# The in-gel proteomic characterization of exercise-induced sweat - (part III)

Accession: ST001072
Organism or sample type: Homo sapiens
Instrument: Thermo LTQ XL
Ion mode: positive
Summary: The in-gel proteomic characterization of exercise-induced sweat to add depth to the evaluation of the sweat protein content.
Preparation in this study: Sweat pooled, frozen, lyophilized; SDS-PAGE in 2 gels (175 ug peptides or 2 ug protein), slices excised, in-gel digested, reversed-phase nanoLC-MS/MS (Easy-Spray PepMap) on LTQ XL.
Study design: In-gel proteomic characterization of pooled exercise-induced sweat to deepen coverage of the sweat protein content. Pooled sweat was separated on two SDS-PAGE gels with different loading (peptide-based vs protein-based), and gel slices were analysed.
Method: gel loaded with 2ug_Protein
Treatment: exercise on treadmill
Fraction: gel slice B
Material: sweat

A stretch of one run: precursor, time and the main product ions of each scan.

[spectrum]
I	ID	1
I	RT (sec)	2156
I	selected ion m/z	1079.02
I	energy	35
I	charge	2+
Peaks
477.24	3
688.11	3
931.76	4
946.60	6
947.44	3
964.54	68
967.59	4
989.92	3
998.02	4
1013.66	3
1014.52	3
1025.91	5
1035.73	3
1041.66	11
1060.86	15
1061.65	10
1150.49	3
1175.65	10
1176.70	10
1193.47	100
1194.63	3
1211.33	4
1264.59	6
1453.64	4
1662.88	3
1680.80	10
1681.93	3
1805.25	3

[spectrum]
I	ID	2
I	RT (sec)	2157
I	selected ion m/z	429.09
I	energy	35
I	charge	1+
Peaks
319.00	7
341.01	100
358.63	8
410.16	3
411.10	10

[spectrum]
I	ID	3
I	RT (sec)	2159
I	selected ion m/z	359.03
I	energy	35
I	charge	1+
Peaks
175.12	5
243.09	2
245.05	2
264.81	3
267.71	5
268.96	16
270.03	23
271.10	9
286.93	3
288.05	3
301.05	2
305.21	3
311.14	5
315.12	3
317.89	6
323.11	4
327.03	9
339.01	2
340.35	13
341.03	100
342.11	5
343.12	2
358.82	10

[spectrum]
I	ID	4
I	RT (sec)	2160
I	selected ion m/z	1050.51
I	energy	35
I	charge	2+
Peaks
420.30	4
802.38	4
889.55	10
890.57	9
893.44	8
901.43	4
907.42	100
908.45	9
926.47	4
931.92	8
968.06	4
989.75	5
1006.60	13
1007.70	5
1009.06	12
1021.08	5
1029.70	7
1032.26	6
1033.12	23
1033.80	4
1094.12	8
1175.43	21
1176.53	10
1193.45	99
1207.17	6
1234.29	4
1260.56	4
1680.77	9

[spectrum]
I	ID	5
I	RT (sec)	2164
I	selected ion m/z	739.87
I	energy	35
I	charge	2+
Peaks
267.15	22
288.27	6
295.03	16
359.28	17
408.31	20
460.46	43
465.17	5
559.43	22
592.82	25
600.27	10
628.24	19
711.59	4
721.31	6
722.49	45
727.47	8
757.44	5
851.57	54
906.35	5
920.42	11
1014.59	30
1019.31	29
1071.63	100
1102.37	4
1120.45	18
1173.44	8
1184.75	66
1191.42	9
1304.50	22

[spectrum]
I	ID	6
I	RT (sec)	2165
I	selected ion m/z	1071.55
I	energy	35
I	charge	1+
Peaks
460.31	7
542.67	6
667.48	18
689.43	8
705.31	6
722.50	100
748.28	7
766.21	18
767.47	7
768.44	17
769.39	8
770.21	6
780.35	9
784.45	7
785.68	6
851.53	10
941.59	6
949.66	7
989.84	10
1014.43	6
1017.81	12
1018.45	8
1027.62	36
1036.62	20
1044.62	8
1052.93	24
1053.76	71
1054.65	42

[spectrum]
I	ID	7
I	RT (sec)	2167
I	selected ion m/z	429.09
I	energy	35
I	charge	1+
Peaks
319.01	5
341.05	100
357.54	2
358.64	10
410.28	4
411.08	10
412.26	2

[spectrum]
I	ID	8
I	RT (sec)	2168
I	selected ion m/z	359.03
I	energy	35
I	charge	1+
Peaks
175.19	7
268.25	5
269.19	14
270.16	18
271.14	7
287.10	4
287.84	4
311.14	2
314.92	5
317.12	2
318.07	3
324.31	4
326.91	7
339.18	4
340.31	12
341.05	100
342.03	8
342.97	3
344.69	2

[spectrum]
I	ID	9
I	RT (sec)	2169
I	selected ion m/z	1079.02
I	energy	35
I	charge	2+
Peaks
724.09	16
867.88	21
907.73	17
917.72	37
949.53	17
964.58	19
971.22	19
971.86	17
1002.81	22
1018.20	25
1020.78	34
1025.42	26
1034.81	22
1051.31	23
1054.57	28
1060.27	39
1060.96	66
1061.66	100
1062.68	17
1110.96	16
1135.82	30
1138.88	16
1175.69	30
1193.45	45
1471.27	16
1481.76	27
1602.92	20
1680.68	22

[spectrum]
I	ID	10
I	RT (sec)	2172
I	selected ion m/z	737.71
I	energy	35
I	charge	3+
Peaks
403.26	53
516.35	30
546.42	21
560.80	24
646.60	21
663.35	50
664.38	20
702.04	21
711.03	80
720.15	32
726.37	77
766.62	51
791.58	37
840.00	36
849.11	29
878.42	37
896.39	24
897.10	32
905.17	100
962.40	52
989.14	34
991.60	39
997.87	63
1024.83	59
1033.07	83
1033.75	47
1074.67	21
1120.58	24

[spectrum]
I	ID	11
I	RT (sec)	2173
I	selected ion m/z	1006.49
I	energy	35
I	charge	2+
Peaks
664.35	25
839.75	51
848.70	57
878.52	84
879.65	25
882.65	26
891.89	31
892.58	31
896.38	97
897.17	31
905.29	100
945.06	33
953.30	37
954.15	23
962.04	58
962.69	45
988.17	68
988.96	35
989.72	72
991.65	81
992.75	23
1120.70	72
1121.73	27
1134.43	66
1291.79	42
1348.52	28
1548.80	34
1549.94	21

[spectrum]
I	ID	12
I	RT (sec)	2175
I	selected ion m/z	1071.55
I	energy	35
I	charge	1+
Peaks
332.37	11
458.01	12
503.55	12
667.25	17
722.50	60
740.48	12
741.38	14
766.33	20
768.41	26
847.77	16
851.50	13
879.51	18
924.49	15
926.46	15
949.82	18
979.29	11
983.40	12
1018.63	20
1024.62	11
1027.54	51
1034.50	13
1036.64	43
1038.83	15
1043.86	14
1052.56	61
1053.65	100
1054.57	36
1056.31	11

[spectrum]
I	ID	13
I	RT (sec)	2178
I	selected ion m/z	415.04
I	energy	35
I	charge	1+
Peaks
326.96	100
344.77	8
379.00	2
396.33	10
397.10	13
399.20	3

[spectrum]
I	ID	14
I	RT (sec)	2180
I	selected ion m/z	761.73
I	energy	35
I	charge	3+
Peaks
596.30	14
596.99	14
605.50	34
644.16	11
653.11	36
662.06	16
710.65	12
719.62	15
741.27	17
744.50	16
749.70	22
750.36	100
846.48	14
882.30	11
947.71	9
956.57	10
961.53	59
962.60	16
1003.42	11
1004.15	20
1012.74	31
1051.41	9
1052.22	13
1060.34	57
1061.15	12
1068.96	54
1069.60	65
1074.61	19

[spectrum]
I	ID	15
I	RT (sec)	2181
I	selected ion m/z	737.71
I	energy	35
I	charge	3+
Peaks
403.36	59
516.45	27
546.58	22
561.03	45
663.44	42
710.99	96
719.41	32
720.52	33
726.32	42
766.43	60
774.90	40
791.50	59
840.00	25
848.58	37
878.53	39
896.35	48
897.05	29
904.85	78
905.61	54
920.39	23
988.91	23
991.67	36
997.73	44
1024.71	57
1033.25	100
1034.27	30
1091.53	32
1120.57	23

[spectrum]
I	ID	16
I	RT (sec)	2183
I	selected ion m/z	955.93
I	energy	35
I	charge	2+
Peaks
749.40	2
881.04	7
890.17	100
920.51	3
924.43	2
937.81	5
938.62	9
1030.49	3
1778.83	11
1779.88	7
1790.79	2

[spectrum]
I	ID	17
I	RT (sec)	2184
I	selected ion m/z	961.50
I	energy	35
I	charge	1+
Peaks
441.09	26
458.19	22
473.17	22
504.31	30
526.30	29
554.30	31
559.39	20
570.22	38
571.32	36
572.30	36
586.38	22
588.77	17
589.41	22
617.43	73
657.34	59
667.28	73
684.58	55
685.31	95
702.40	100
797.91	27
798.54	20
815.54	28
846.56	84
917.50	19
939.00	27
942.60	34
943.65	50
944.61	59

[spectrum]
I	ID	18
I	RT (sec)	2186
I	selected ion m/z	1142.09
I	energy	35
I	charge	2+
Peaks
825.47	17
846.36	13
847.93	15
881.77	15
897.59	15
901.97	23
910.30	25
937.80	15
938.57	17
948.30	13
969.60	14
978.41	14
1004.28	22
1020.61	14
1029.40	18
1060.52	18
1108.72	16
1120.97	22
1125.19	55
1126.09	20
1437.79	30
1666.80	25
1780.95	12
1801.80	16
1818.87	100
1819.87	67
1820.84	23
1911.17	13

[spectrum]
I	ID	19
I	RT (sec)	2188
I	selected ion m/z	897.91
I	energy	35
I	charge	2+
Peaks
447.38	19
633.48	13
690.41	36
759.41	5
774.25	10
777.44	100
778.46	4
824.49	3
869.44	7
871.55	5
872.54	8
873.60	5
876.09	3
880.17	29
887.44	5
890.41	3
982.42	7
990.42	5
1000.42	39
1001.51	4
1003.62	12
1018.40	17
1069.49	5
1087.40	11
1105.48	7
1144.43	4
1330.57	16
1348.51	9

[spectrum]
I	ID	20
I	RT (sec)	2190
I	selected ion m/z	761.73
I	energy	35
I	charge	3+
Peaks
596.67	19
605.36	21
639.51	12
644.13	11
645.11	8
653.19	22
662.00	11
710.62	11
719.34	12
741.49	11
743.53	9
744.34	19
749.57	13
750.25	89
846.61	12
947.37	8
956.06	11
961.00	8
961.60	41
962.61	11
1003.74	18
1012.40	17
1013.08	12
1051.79	11
1060.35	40
1061.17	15
1069.28	100
1074.71	13

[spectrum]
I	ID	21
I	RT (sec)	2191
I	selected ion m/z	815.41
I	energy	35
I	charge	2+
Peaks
416.33	10
515.42	5
535.29	5
553.40	9
586.62	8
682.17	25
684.48	32
693.46	100
700.40	10
718.33	10
749.09	5
749.71	14
796.70	8
797.44	44
798.43	7
806.01	4
863.31	12
912.54	56
1026.22	4
1059.50	25
1071.65	4
1160.78	17
1196.38	7
1214.48	6
1267.40	8
1285.52	6
1366.44	6
1384.23	5

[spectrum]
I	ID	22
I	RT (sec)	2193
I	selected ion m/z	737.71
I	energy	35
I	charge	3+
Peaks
403.18	67
516.41	32
546.51	27
561.00	30
646.12	29
663.48	67
710.95	61
711.72	29
719.36	32
720.55	29
726.40	81
766.29	34
774.71	30
791.43	51
848.43	29
849.11	30
878.54	43
896.73	63
905.16	100
953.75	31
989.07	35
991.57	35
997.78	66
1024.57	61
1033.32	95
1034.46	34
1091.61	38
1120.67	42

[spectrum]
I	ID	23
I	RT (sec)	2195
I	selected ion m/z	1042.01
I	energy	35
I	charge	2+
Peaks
779.49	16
848.18	18
878.52	45
896.39	20
905.20	27
918.71	14
953.81	26
962.30	39
963.46	23
980.55	14
989.03	48
991.58	44
992.73	19
997.60	100
998.27	51
1011.46	23
1018.98	19
1023.76	19
1024.77	42
1025.59	14
1092.65	16
1120.62	54
1121.79	14
1205.53	41
1206.27	17
1291.71	17
1696.67	18
1809.11	20

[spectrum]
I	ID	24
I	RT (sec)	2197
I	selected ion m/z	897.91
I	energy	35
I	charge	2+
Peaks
447.28	21
633.42	12
690.49	35
759.51	4
774.29	8
775.50	4
777.49	100
778.59	4
816.38	3
869.47	7
872.56	7
873.57	5
875.03	4
880.02	19
880.65	11
887.32	7
982.31	7
1000.43	41
1003.59	12
1018.38	16
1069.49	4
1087.57	9
1105.49	7
1144.57	4
1312.62	3
1330.56	17
1348.52	8
1567.78	3

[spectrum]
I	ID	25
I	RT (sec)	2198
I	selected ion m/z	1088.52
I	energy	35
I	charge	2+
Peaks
529.30	100
630.29	43
701.45	34
702.42	18
816.51	67
817.61	21
902.41	17
929.49	40
930.84	45
931.48	23
987.99	20
1020.37	16
1026.74	14
1028.71	32
1156.67	17
1247.52	19
1342.59	14
1343.61	17
1360.54	22
1399.62	15
1456.71	45
1457.69	30
1475.72	27
1546.70	26
1629.66	33
1630.75	25
1647.73	41
1648.71	25

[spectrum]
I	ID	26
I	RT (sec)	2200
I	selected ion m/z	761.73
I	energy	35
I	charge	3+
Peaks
596.56	18
605.54	32
639.51	14
652.92	30
661.75	18
662.45	9
711.01	11
719.69	14
741.33	17
743.39	12
744.52	26
750.13	100
846.49	13
947.61	13
956.55	13
961.57	51
962.54	18
995.51	9
1003.96	34
1012.30	18
1012.96	14
1051.43	13
1052.15	9
1059.96	18
1060.75	36
1069.01	57
1069.62	54
1074.61	17

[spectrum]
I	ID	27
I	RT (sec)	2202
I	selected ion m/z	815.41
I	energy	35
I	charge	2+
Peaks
416.32	8
535.26	6
553.42	7
586.40	6
682.13	15
683.15	9
684.70	24
692.99	5
693.65	100
700.31	10
701.33	13
718.41	8
749.46	18
793.34	9
794.19	5
797.73	47
798.65	8
863.34	8
912.56	44
913.67	14
1059.62	18
1060.55	8
1071.58	6
1160.57	7
1161.76	9
1196.33	8
1214.54	5
1367.20	5

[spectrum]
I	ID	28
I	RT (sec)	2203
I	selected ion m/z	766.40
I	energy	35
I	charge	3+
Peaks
471.78	30
583.39	30
605.35	41
624.33	30
652.62	39
653.38	29
732.82	84
735.13	46
736.20	34
737.22	33
739.71	30
744.59	70
745.79	37
747.55	71
748.35	100
749.40	41
754.63	87
857.75	35
860.51	33
896.63	42
949.88	29
950.65	29
975.67	74
985.73	79
999.35	44
1000.42	38
1049.67	44
1069.13	54

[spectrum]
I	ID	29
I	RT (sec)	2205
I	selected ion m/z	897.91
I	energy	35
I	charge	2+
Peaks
447.25	22
633.46	11
690.44	32
759.42	6
774.39	9
777.49	100
778.55	5
854.31	3
869.30	8
871.22	5
872.45	8
873.62	6
879.91	24
880.62	11
884.09	5
887.37	6
982.39	6
990.43	4
999.82	5
1000.42	35
1003.56	11
1018.43	18
1069.38	4
1087.48	12
1105.36	7
1144.58	4
1330.55	16
1348.60	10

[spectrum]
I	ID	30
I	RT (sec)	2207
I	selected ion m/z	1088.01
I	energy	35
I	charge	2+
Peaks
529.37	85
551.26	60
630.37	42
650.42	42
701.54	43
816.74	59
911.48	82
929.62	60
931.15	100
966.06	39
1026.54	71
1027.55	39
1055.99	42
1056.70	39
1070.94	79
1139.73	43
1226.69	90
1264.40	49
1360.67	49
1373.77	59
1444.77	49
1445.82	42
1456.75	78
1559.66	37
1560.75	38
1624.60	40
1630.76	46
1787.53	36

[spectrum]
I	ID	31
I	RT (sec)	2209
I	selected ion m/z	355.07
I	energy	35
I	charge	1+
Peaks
266.96	100
285.05	12
336.91	6
339.19	5

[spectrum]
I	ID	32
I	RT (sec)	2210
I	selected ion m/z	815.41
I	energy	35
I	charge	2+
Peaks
416.34	7
535.24	6
553.22	10
682.20	28
683.31	5
684.67	21
693.07	6
693.70	100
700.29	6
701.35	15
718.43	12
720.62	5
749.51	17
750.65	5
775.73	8
784.54	14
796.88	8
797.70	52
798.40	13
863.29	5
912.58	41
913.58	13
1059.63	17
1060.67	6
1160.60	16
1161.56	5
1196.49	6
1214.46	6

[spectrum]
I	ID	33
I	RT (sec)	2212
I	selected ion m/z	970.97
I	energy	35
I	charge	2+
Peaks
690.17	19
775.60	21
779.49	23
783.25	17
790.15	23
821.43	17
840.10	64
848.34	71
849.07	42
861.38	23
878.49	93
879.57	27
891.28	21
896.37	100
897.10	62
904.97	90
905.60	68
948.89	18
950.36	55
951.42	37
953.76	67
991.47	37
992.61	18
1063.51	60
1120.68	97
1121.69	44
1420.86	25
1548.81	20

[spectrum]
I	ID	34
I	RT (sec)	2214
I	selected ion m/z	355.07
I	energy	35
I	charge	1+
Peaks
266.99	100
268.94	2
284.89	14
337.05	5
339.20	4

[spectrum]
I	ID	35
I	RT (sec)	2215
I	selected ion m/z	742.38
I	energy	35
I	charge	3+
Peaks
417.30	50
530.44	80
560.81	44
589.33	40
646.48	38
674.51	41
677.47	100
710.88	93
711.59	47
724.00	48
725.32	45
730.83	90
731.59	44
766.42	52
767.03	52
805.54	100
839.93	52
848.68	52
878.50	63
904.85	38
905.50	53
934.46	40
991.58	59
997.81	64
1024.35	45
1033.62	61
1105.58	47
1120.62	56

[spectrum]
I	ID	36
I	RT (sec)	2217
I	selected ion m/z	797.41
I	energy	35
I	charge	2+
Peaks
424.22	5
513.27	6
537.32	13
598.47	4
608.23	6
625.42	19
626.37	21
643.35	27
644.45	5
683.18	7
711.28	5
712.09	4
765.68	7
766.69	4
779.30	6
780.22	6
887.25	6
934.59	4
951.48	100
952.59	40
1057.44	11
1064.49	9
1065.81	5
1170.46	7
1171.67	4
1178.78	12
1179.74	7
1334.47	5

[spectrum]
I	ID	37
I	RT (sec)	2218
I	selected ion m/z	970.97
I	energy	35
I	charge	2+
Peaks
664.43	11
689.53	13
775.10	14
821.30	12
839.91	40
848.66	34
878.50	48
879.38	22
891.35	20
896.39	69
897.09	13
905.26	100
949.44	15
950.51	24
951.75	13
952.76	22
953.76	21
954.53	20
991.56	21
992.56	11
1030.58	10
1063.52	28
1120.57	43
1121.65	28
1291.74	12
1420.87	12
1548.61	21
1549.54	11

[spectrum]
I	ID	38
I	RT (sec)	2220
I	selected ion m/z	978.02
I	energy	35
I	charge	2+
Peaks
474.26	7
587.45	8
750.37	7
751.53	4
863.75	7
864.63	6
873.59	6
904.82	4
912.59	6
913.32	18
914.77	12
921.83	100
922.74	4
930.07	4
957.02	4
958.65	5
959.75	10
960.41	16
961.16	12
964.55	4
1106.60	5
1125.52	6
1188.60	4
1368.48	5
1434.76	6
1481.69	4
1745.02	16
1746.00	10

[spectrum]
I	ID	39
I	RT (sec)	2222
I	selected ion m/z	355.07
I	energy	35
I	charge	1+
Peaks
266.98	100
285.02	13
298.02	10
336.92	6
339.13	4

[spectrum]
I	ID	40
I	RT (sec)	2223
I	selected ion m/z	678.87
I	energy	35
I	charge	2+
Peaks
355.06	43
453.66	8
454.33	33
461.38	35
558.22	11
575.38	100
581.94	9
619.38	9
622.35	11
642.17	9
649.55	9
651.07	10
660.18	31
661.20	42
662.09	16
669.11	22
670.30	76
763.80	16
764.44	50
775.50	45
782.17	23
885.44	8
886.62	20
903.64	44
1002.51	13
1059.73	14
1082.63	39
1210.48	15

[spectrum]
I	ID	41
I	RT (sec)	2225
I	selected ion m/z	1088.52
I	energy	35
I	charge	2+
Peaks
529.35	100
551.32	19
630.38	49
701.40	43
702.37	20
816.38	47
911.46	22
929.57	47
931.17	50
966.21	20
987.67	21
1026.64	36
1028.72	23
1056.64	20
1070.47	24
1071.31	28
1156.66	19
1226.66	20
1247.42	21
1360.59	21
1445.59	19
1456.75	35
1457.90	22
1546.61	24
1629.76	26
1630.86	20
1647.72	56
1648.61	36

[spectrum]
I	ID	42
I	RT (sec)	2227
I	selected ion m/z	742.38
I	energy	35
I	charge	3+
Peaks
417.23	64
530.27	38
560.97	41
589.20	26
677.32	96
678.44	26
702.24	32
710.95	100
711.59	25
724.19	36
725.40	33
730.92	73
731.54	48
766.63	72
775.15	30
805.48	77
839.93	33
848.63	40
878.57	41
896.53	40
905.09	51
905.92	27
989.00	34
997.69	38
1024.75	34
1033.27	77
1105.62	37
1120.75	26

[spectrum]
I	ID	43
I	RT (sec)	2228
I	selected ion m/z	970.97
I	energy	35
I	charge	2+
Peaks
664.42	32
766.75	19
775.04	27
779.50	30
821.42	33
839.90	85
840.60	20
848.73	90
878.46	90
879.55	41
882.53	32
891.71	33
896.29	55
896.93	96
904.92	84
905.56	70
931.19	21
948.06	25
950.41	38
952.90	49
954.05	100
954.83	19
991.68	39
1063.47	48
1120.57	88
1121.55	49
1548.64	27
1549.72	20

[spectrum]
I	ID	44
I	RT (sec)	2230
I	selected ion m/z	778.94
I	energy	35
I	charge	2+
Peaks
425.33	11
427.25	16
539.27	26
551.39	10
622.57	26
637.42	13
655.31	25
664.33	10
666.44	14
679.11	30
702.53	48
750.63	11
751.57	12
760.03	12
760.80	25
761.55	40
762.52	34
770.15	13
902.63	61
903.66	25
1001.87	11
1017.65	100
1018.63	31
1130.69	48
1131.83	20
1243.73	19
1269.65	11
1382.87	17

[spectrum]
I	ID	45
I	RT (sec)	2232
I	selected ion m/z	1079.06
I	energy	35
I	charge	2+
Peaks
418.32	26
786.40	16
826.56	17
922.72	8
939.47	12
978.03	16
998.49	37
999.71	7
1055.56	100
1056.65	27
1060.56	8
1061.48	15
1102.54	22
1103.76	8
1159.60	15
1193.68	11
1218.59	32
1219.71	14
1331.70	34
1332.75	13
1371.67	12
1544.91	18
1721.85	11
1722.70	13
1739.75	57
1740.88	43
1827.11	22
1828.05	9

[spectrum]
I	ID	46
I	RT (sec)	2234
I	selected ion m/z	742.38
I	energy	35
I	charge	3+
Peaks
417.32	48
530.48	47
544.68	23
560.85	37
618.00	28
677.42	88
678.52	22
702.29	31
711.23	99
724.21	26
725.13	30
730.48	23
731.15	75
766.65	62
774.97	43
805.49	52
840.38	33
848.48	31
878.51	41
896.22	27
904.82	29
962.38	42
991.68	43
997.78	26
1024.70	33
1033.20	100
1105.59	23
1120.64	55

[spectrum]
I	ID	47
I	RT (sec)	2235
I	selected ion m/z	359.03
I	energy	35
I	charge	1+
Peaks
175.15	8
228.93	2
243.95	3
244.96	3
260.88	2
268.01	4
269.03	14
270.07	17
271.12	6
287.17	3
288.09	5
298.76	2
311.34	4
315.07	8
318.03	4
323.06	8
324.18	3
327.03	9
330.28	3
331.46	3
339.38	3
340.34	14
341.03	100
342.10	8
342.82	4
358.79	4

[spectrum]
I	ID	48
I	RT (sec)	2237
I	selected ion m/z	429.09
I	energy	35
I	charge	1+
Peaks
318.91	6
341.09	100
357.91	5
358.76	6
410.07	3
411.07	9

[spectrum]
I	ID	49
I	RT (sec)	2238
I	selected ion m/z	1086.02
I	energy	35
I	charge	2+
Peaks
893.38	4
946.46	6
947.51	5
964.49	98
1004.48	2
1007.59	3
1048.47	9
1059.34	3
1067.87	7
1068.57	8
1164.59	3
1189.54	25
1190.68	10
1207.51	100
1278.63	2
1577.62	2
1681.74	3
1694.75	12
1695.84	2
1894.68	4

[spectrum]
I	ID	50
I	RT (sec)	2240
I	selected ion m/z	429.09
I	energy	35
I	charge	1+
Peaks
318.94	6
340.50	5
341.11	100
357.50	2
358.59	8
410.30	5
411.13	10

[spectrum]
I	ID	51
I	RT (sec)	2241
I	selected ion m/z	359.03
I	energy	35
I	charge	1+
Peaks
174.96	7
244.11	4
245.09	2
268.03	5
268.96	13
270.03	17
271.11	5
287.31	3
300.26	2
311.20	3
313.13	3
314.24	2
315.06	4
317.97	4
323.21	4
324.26	3
326.93	8
329.13	2
331.13	3
340.99	100
342.08	6
342.97	3
350.01	2
359.01	4
